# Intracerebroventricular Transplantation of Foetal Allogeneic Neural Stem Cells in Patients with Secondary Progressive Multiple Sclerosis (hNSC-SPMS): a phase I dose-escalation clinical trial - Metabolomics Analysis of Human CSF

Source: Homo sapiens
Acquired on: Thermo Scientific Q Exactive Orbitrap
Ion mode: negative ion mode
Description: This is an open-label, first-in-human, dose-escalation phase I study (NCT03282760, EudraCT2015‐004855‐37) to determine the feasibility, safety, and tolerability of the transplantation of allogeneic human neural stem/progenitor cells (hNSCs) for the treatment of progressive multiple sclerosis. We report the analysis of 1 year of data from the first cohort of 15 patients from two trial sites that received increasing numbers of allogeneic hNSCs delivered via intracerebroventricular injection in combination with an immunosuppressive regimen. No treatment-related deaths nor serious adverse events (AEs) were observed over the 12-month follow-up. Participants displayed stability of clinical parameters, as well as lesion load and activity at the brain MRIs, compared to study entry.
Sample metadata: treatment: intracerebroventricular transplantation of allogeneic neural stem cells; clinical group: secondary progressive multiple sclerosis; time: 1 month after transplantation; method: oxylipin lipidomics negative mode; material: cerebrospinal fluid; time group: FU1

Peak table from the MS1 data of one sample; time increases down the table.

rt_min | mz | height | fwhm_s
3.85 | 380.9490 | 2.3e4 | 3
3.85 | 195.0144 | 2.2e5 | 2
3.85 | 168.0188 | 2.1e5 | 2
3.85 | 209.0666 | 1.9e5 | 3
3.85 | 150.9878 | 1.5e5 | 2
3.85 | 483.9982 | 1.4e5 | 3
3.85 | 137.0264 | 9.3e4 | 3
3.85 | 275.0365 | 6.7e4 | 3
3.85 | 387.9883 | 6.2e4 | 3
3.85 | 384.9499 | 5.9e4 | 3
3.85 | 384.9902 | 5.8e4 | 3
3.85 | 211.0459 | 5.6e4 | 2
3.85 | 382.9492 | 5.2e4 | 3
3.85 | 285.5671 | 4.7e4 | 2
3.85 | 381.9504 | 4.3e4 | 3
3.85 | 311.2230 | 3.9e4 | 10
3.85 | 277.0334 | 3.7e4 | 3
3.85 | 353.0408 | 3.6e4 | 2
3.85 | 329.0915 | 3.6e4 | 3
3.85 | 378.9512 | 3.4e4 | 2
3.85 | 383.9502 | 3.2e4 | 3
3.85 | 289.0588 | 3.1e4 | 2
3.85 | 495.2639 | 3.0e4 | 2
3.85 | 495.2998 | 2.6e4 | 2
3.85 | 168.9985 | 2.4e4 | 2
3.85 | 386.9524 | 2.1e4 | 3
3.86 | 333.1381 | 2.7e5 | 2
3.86 | 323.1843 | 4.6e4 | 3
3.86 | 284.5610 | 4.2e4 | 2
3.86 | 243.0179 | 3.2e4 | 3
3.86 | 361.0634 | 3.0e5 | 3
3.86 | 316.0571 | 2.5e5 | 2
3.86 | 317.0542 | 1.6e5 | 2
3.86 | 267.1239 | 1.2e5 | 2
3.86 | 351.0346 | 7.0e4 | 3
3.86 | 201.1491 | 4.6e4 | 9
3.86 | 289.1059 | 2.4e4 | 2
3.87 | 223.1335 | 2.9e4 | 2
3.88 | 448.0645 | 6.0e4 | 6
3.88 | 501.0518 | 3.5e4 | 5
3.88 | 433.0120 | 3.1e4 | 6
3.88 | 327.2178 | 2.5e4 | 18
3.88 | 573.3645 | 2.4e4 | 5
3.88 | 433.2809 | 1.9e4 | 3
3.88 | 387.2865 | 1.5e5 | 2
3.88 | 241.1444 | 9.3e4 | 5
3.88 | 197.1540 | 4.2e4 | 4
3.88 | 297.2071 | 1.9e4 | 8
3.89 | 375.0245 | 2.8e5 | 4
3.89 | 386.2915 | 3.4e4 | 2
3.90 | 431.1841 | 2.9e5 | 2
3.90 | 357.0140 | 2.7e5 | 3
3.90 | 421.1566 | 3.4e4 | 2
3.90 | 411.0011 | 2.5e4 | 3
3.90 | 393.1050 | 2.4e4 | 4
3.90 | 353.1222 | 1.9e4 | 3
3.90 | 211.0606 | 7.3e4 | 2
3.90 | 311.0630 | 5.3e4 | 2
3.90 | 487.2550 | 4.4e4 | 2
3.91 | 228.9658 | 7.7e4 | 2
3.91 | 225.1493 | 5.3e4 | 8
3.91 | 481.0877 | 4.4e4 | 1
3.91 | 343.0528 | 2.3e4 | 5
3.91 | 302.0049 | 2.3e5 | 2
3.91 | 303.0025 | 1.6e5 | 2
3.91 | 150.9878 | 1.5e5 | 3
3.91 | 427.0325 | 1.4e5 | 2
3.91 | 368.9932 | 1.1e5 | 2
3.91 | 437.0614 | 8.6e4 | 2
3.91 | 249.1493 | 5.3e4 | 2
3.91 | 235.0074 | 5.1e4 | 2
3.91 | 211.0458 | 4.7e4 | 3
3.91 | 549.2892 | 3.7e4 | 2
3.91 | 181.1590 | 3.3e4 | 8
3.91 | 429.0474 | 3.1e4 | 2
3.91 | 355.0352 | 2.6e4 | 1
3.91 | 347.0112 | 2.5e4 | 1
3.91 | 304.0017 | 2.4e4 | 2
3.91 | 505.0497 | 2.1e4 | 3
3.91 | 353.1970 | 2.0e4 | 1
3.92 | 375.0600 | 7.5e4 | 3
3.92 | 371.8128 | 4.4e4 | 3
3.92 | 249.9781 | 3.8e4 | 9
3.92 | 222.6840 | 3.0e4 | 5
3.93 | 283.1553 | 1.3e5 | 2
3.93 | 479.1084 | 5.0e4 | 3
3.93 | 417.0718 | 2.7e4 | 3
3.93 | 370.3152 | 2.4e4 | 2
3.93 | 431.0328 | 2.7e5 | 3
3.93 | 447.0644 | 1.5e5 | 6
3.93 | 282.9948 | 1.1e5 | 4
3.93 | 224.0322 | 1.0e5 | 4
3.93 | 435.0822 | 7.0e4 | 3
3.93 | 229.1441 | 6.5e4 | 3
3.93 | 449.0617 | 4.2e4 | 6
3.94 | 527.0206 | 2.2e5 | 2
3.94 | 302.0222 | 7.4e4 | 2
3.94 | 436.9701 | 6.4e4 | 2
3.94 | 335.0034 | 5.8e4 | 2
3.94 | 337.0005 | 3.1e4 | 2
3.94 | 303.0202 | 2.8e4 | 2
3.94 | 283.9944 | 2.7e4 | 4
3.94 | 127.0376 | 2.0e4 | 8
3.94 | 311.1864 | 2.0e4 | 2
3.94 | 485.0202 | 1.9e4 | 2
3.95 | 562.9976 | 2.9e4 | 2
3.95 | 271.1916 | 1.1e5 | 2
3.95 | 266.1035 | 8.1e4 | 2
3.96 | 529.2056 | 8.9e4 | 2
3.96 | 571.1657 | 5.3e4 | 2
3.96 | 391.2704 | 5.1e4 | 6
3.96 | 358.9933 | 3.9e4 | 8
3.96 | 307.1910 | 8.5e4 | 3
3.97 | 269.2123 | 1.6e5 | 28
3.97 | 291.0160 | 1.4e5 | 2
3.97 | 233.0280 | 1.2e5 | 2
3.97 | 421.0301 | 8.2e4 | 2
3.97 | 320.1901 | 5.3e4 | 2
3.98 | 285.2072 | 2.3e5 | 3
3.99 | 284.9742 | 3.2e4 | 4
4.00 | 389.2548 | 1.9e4 | 8
4.01 | 501.0516 | 3.8e4 | 2
4.02 | 345.0684 | 9.9e4 | 2
4.02 | 447.3116 | 9.1e4 | 3
4.02 | 414.3225 | 8.1e4 | 3
4.02 | 367.0141 | 5.6e4 | 2
4.02 | 407.2652 | 5.1e4 | 4
4.02 | 301.0231 | 2.2e5 | 2
4.02 | 687.3178 | 1.3e5 | 3
4.02 | 239.0229 | 1.2e5 | 2
4.02 | 416.0016 | 1.1e5 | 3
4.02 | 277.1442 | 6.2e4 | 3
4.02 | 222.6788 | 4.9e4 | 4
4.02 | 257.2123 | 4.6e4 | 3
4.02 | 456.9678 | 4.0e4 | 3
4.02 | 302.0226 | 3.9e4 | 1
4.02 | 493.0691 | 3.7e4 | 3
4.02 | 433.0119 | 3.2e4 | 4
4.02 | 423.1926 | 2.9e4 | 3
4.02 | 295.1372 | 2.8e4 | 2
4.02 | 325.2381 | 2.6e4 | 4
4.02 | 457.9692 | 2.5e4 | 2
4.02 | 454.9684 | 2.2e4 | 2
4.02 | 482.9905 | 2.2e4 | 3
4.02 | 207.1133 | 2.1e4 | 5
4.03 | 301.0407 | 3.0e5 | 2
4.03 | 316.0574 | 2.3e5 | 3
4.03 | 317.0545 | 1.8e5 | 2
4.03 | 558.0170 | 1.6e5 | 3
4.03 | 381.0534 | 1.6e5 | 3
4.03 | 133.0678 | 1.5e5 | 2
4.03 | 680.0759 | 1.3e5 | 2
4.03 | 240.0635 | 1.1e5 | 3
4.03 | 281.0146 | 8.9e4 | 2
4.03 | 413.0029 | 8.0e4 | 3
4.03 | 225.1104 | 7.9e4 | 2
4.03 | 380.2809 | 7.4e4 | 3
4.03 | 382.0534 | 7.2e4 | 2
4.03 | 458.0008 | 6.9e4 | 4
4.03 | 264.9830 | 5.7e4 | 2
4.03 | 458.9681 | 4.5e4 | 2
4.03 | 455.9691 | 3.6e4 | 2
4.03 | 427.0318 | 3.2e4 | 2
4.03 | 460.9703 | 3.0e4 | 2
4.03 | 153.0911 | 2.8e4 | 3
4.03 | 341.0740 | 2.6e4 | 1
4.03 | 361.0635 | 2.3e4 | 2
4.03 | 312.4963 | 2.4e5 | 3
4.03 | 296.5090 | 1.3e5 | 3
4.03 | 159.0084 | 8.0e4 | 3
4.03 | 313.4941 | 7.1e4 | 2
4.03 | 353.0492 | 3.7e4 | 2
4.03 | 151.0784 | 3.6e4 | 2
4.03 | 403.1102 | 3.5e4 | 3
4.03 | 297.5073 | 3.4e4 | 3
4.03 | 403.0479 | 3.0e4 | 3
4.03 | 429.0475 | 2.6e4 | 2
4.03 | 452.9703 | 2.6e4 | 2
4.03 | 434.9911 | 2.0e4 | 5
4.04 | 297.5816 | 2.5e5 | 3
4.04 | 312.5063 | 2.1e5 | 2
4.04 | 296.5181 | 1.2e5 | 2
4.04 | 451.0224 | 1.0e5 | 2
4.04 | 138.0259 | 9.8e4 | 2
4.04 | 435.2958 | 7.8e4 | 2
4.04 | 157.1223 | 6.8e4 | 2
4.04 | 223.3757 | 6.8e4 | 4
4.04 | 313.5041 | 5.8e4 | 2
4.04 | 343.0527 | 4.6e4 | 3
4.04 | 333.1385 | 4.5e4 | 4
4.04 | 383.0508 | 4.3e4 | 3
4.04 | 287.2224 | 3.4e4 | 3
4.04 | 314.4881 | 3.2e4 | 3
4.04 | 455.9853 | 2.9e4 | 3
4.04 | 430.3172 | 2.8e4 | 7
4.04 | 165.0580 | 2.2e4 | 6
4.04 | 222.6835 | 4.3e4 | 4
4.04 | 239.4455 | 3.6e4 | 4
4.04 | 525.0409 | 3.5e4 | 2
4.04 | 172.0971 | 2.2e4 | 2
